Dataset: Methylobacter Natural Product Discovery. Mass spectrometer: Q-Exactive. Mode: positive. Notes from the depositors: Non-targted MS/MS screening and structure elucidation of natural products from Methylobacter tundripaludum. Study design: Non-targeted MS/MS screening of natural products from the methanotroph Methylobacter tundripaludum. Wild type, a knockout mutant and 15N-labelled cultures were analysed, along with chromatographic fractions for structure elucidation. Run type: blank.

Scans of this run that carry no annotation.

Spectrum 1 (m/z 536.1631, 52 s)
299.061:100 167.056:20 415.039:12 281.052:11 149.045:10 91.058:6 344.978:6 239.094:6 359.027:5 299.029:5 283.030:5 331.947:3

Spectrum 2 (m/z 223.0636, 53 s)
149.024:100 89.060:38 223.063:24 177.055:23 133.087:5 195.122:4 199.997:4 95.086:4 139.039:3 107.086:3 161.097:3 149.097:3 135.081:3 205.124:3 163.113:3 169.882:2 81.070:2 104.129:2

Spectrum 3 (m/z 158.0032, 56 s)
125.003:100 106.992:43 97.008:38 78.997:8 102.091:5 111.968:3 158.004:2

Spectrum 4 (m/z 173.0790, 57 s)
173.079:100 150.014:14 149.941:13 149.961:8 122.019:8 90.948:7 131.930:5 90.903:5 109.101:3 155.070:3 167.972:3 111.044:3 132.004:3 95.086:2 101.060:2 155.082:2 113.964:2 113.023:2 128.951:2 129.055:1 108.958:1 127.086:1 167.951:1 99.003:1 131.974:1 100.076:1 128.094:1 127.076:1 83.049:1 113.060:1 85.065:1 87.044:1 83.930:1 99.044:1 95.049:1 131.951:1

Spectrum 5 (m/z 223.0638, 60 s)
149.023:100 223.063:31 89.060:29 177.055:20 133.086:12 135.081:5 121.065:4 195.123:4 176.981:3 163.111:3 99.044:3 199.999:3 181.121:3 91.929:3 121.029:3 121.102:3 194.868:2 183.880:2

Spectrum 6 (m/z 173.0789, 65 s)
173.079:100 149.941:18 150.014:16 122.019:10 149.961:8 131.930:7 90.948:7 90.903:5 167.972:4 111.044:4 109.101:3 132.004:3 95.086:3 155.070:2 108.958:2 127.075:1 128.094:1 113.023:1 81.070:1 99.003:1 155.082:1 129.054:1 83.049:1 167.950:1 113.964:1 101.059:1 137.060:1 113.060:1 119.952:1 131.951:1 85.065:1 87.044:1 127.086:1 148.976:1 107.951:1 100.076:1

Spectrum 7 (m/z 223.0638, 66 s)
149.023:100 89.060:27 223.064:26 177.055:17 133.086:11 195.123:4 135.080:4 121.028:4 199.997:3 205.122:3 107.086:3 121.102:3 163.112:3 176.980:3 165.091:3 87.044:2 176.074:2 139.075:2 84.960:2 101.060:2 167.874:2

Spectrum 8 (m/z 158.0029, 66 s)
125.003:100 106.992:41 97.008:39 78.997:8 102.091:5 111.968:3

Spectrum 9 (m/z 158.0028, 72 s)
125.003:100 106.992:46 97.008:41 78.997:10 102.092:5 111.969:4 158.004:2

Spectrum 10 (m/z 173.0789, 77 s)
173.079:100 149.941:15 150.014:14 122.019:9 131.930:6 149.961:6 90.948:6 90.903:5 109.101:4 167.972:3 132.004:3 155.070:3 95.086:2 111.044:2 99.003:1 127.087:1 83.049:1 100.076:1 81.070:1 129.055:1 155.082:1 113.023:1 113.964:1 108.958:1 119.951:1 85.028:1 167.951:1 109.065:1 155.106:1 87.044:1 125.962:1 128.095:1 85.064:1 115.028:1 101.060:1

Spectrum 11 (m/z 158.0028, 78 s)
125.003:100 106.992:45 97.008:41 78.997:8 102.091:4 111.968:3 158.005:2

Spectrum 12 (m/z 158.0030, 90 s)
125.003:100 106.992:44 97.008:40 78.997:8 102.092:6 111.968:3 158.004:2

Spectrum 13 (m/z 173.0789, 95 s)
173.079:100 150.014:24 149.940:14 122.019:12 90.903:6 131.930:6 132.004:4 149.960:4 109.101:4 155.070:3 90.948:3 111.044:3 99.003:2 95.085:1 128.094:1 129.055:1 101.060:1 131.975:1 167.972:1 127.076:1 109.065:1 155.106:1 113.023:1 87.044:1 99.044:1 113.059:1 113.964:1 81.070:1 155.082:1 83.049:1 85.028:1 100.076:1 127.087:1 102.948:1 85.065:1 79.055:1

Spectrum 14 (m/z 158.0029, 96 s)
125.003:100 106.992:42 97.008:37 78.997:8 102.091:4 111.968:2

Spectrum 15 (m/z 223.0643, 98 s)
149.023:100 89.060:31 223.063:25 177.055:23 133.086:7 199.996:5 176.981:5 195.122:4 149.097:3 145.064:3

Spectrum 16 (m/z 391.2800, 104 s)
149.023:100 167.034:11 187.731:3 169.694:2 127.790:2

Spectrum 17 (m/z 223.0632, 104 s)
149.023:100 89.060:27 177.055:23 223.062:21 133.086:11 176.981:6 107.085:5 199.997:5 121.102:5 135.081:3 214.256:3 106.920:3 84.898:3 103.966:3 94.880:2

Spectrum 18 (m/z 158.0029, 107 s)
125.003:100 106.992:40 97.008:36 78.997:8 102.092:4 87.044:4

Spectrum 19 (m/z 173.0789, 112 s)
173.079:100 150.014:26 122.019:17 149.941:15 132.004:6 131.930:5 90.903:5 109.101:3 155.070:3 99.003:3 111.044:3 149.961:2 90.948:2 167.972:1 127.087:1 95.086:1 129.055:1 155.082:1 101.060:1 83.049:1 113.964:1 113.060:1 127.075:1 113.023:1 100.076:1 167.950:1

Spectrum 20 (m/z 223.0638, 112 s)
149.024:100 89.060:26 177.055:21 223.063:19 195.122:7 176.981:7 133.086:5 205.087:5 205.159:4 135.080:3

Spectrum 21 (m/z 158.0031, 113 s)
125.003:100 106.992:46 97.008:40 78.997:9 102.092:5 87.044:5

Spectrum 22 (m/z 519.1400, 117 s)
299.061:100 167.056:50 91.057:25 344.977:18 281.051:18 359.031:17 149.045:16 283.031:14 400.277:9 225.044:7 415.037:6 83.022:4

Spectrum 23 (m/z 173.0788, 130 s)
173.079:100 150.014:34 122.019:21 149.941:16 132.003:7 131.930:6 90.903:5 99.003:3 155.070:3 87.044:3 149.961:3 88.048:1 167.951:1 111.044:1 109.101:1 95.085:1 101.060:1 129.054:1 155.108:1 113.023:1

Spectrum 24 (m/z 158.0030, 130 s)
125.003:100 106.992:43 97.008:39 78.997:7 87.044:5 102.091:4 158.003:2

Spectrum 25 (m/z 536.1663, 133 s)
299.062:100 167.056:22 281.052:14 344.977:13 415.037:13 91.058:11 87.044:11 239.096:6 359.032:5 149.045:4 503.105:4 133.085:3 155.955:3 295.238:3

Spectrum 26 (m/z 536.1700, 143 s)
299.061:100 167.056:32 91.057:15 281.050:14 344.977:13 149.045:12 415.036:7 359.030:6 283.030:4 503.109:4 153.914:3 174.134:3 87.044:3

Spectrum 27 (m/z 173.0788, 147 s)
173.079:100 150.014:33 122.019:20 149.941:13 132.004:8 131.930:6 90.903:5 99.003:4 87.044:3 88.048:1 109.101:1 155.070:1 155.082:1 100.076:1 111.044:1 167.951:1 81.070:1 95.086:1

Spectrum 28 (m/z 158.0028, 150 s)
125.003:100 106.992:41 97.008:39 87.044:7 78.997:7 102.092:6 86.060:2

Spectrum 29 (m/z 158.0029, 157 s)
125.003:100 106.992:42 97.008:40 87.044:10 78.997:8 102.091:6 88.112:3 86.060:3

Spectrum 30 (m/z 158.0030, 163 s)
125.003:100 106.992:43 97.008:36 87.044:10 78.997:7 102.091:6 86.060:3
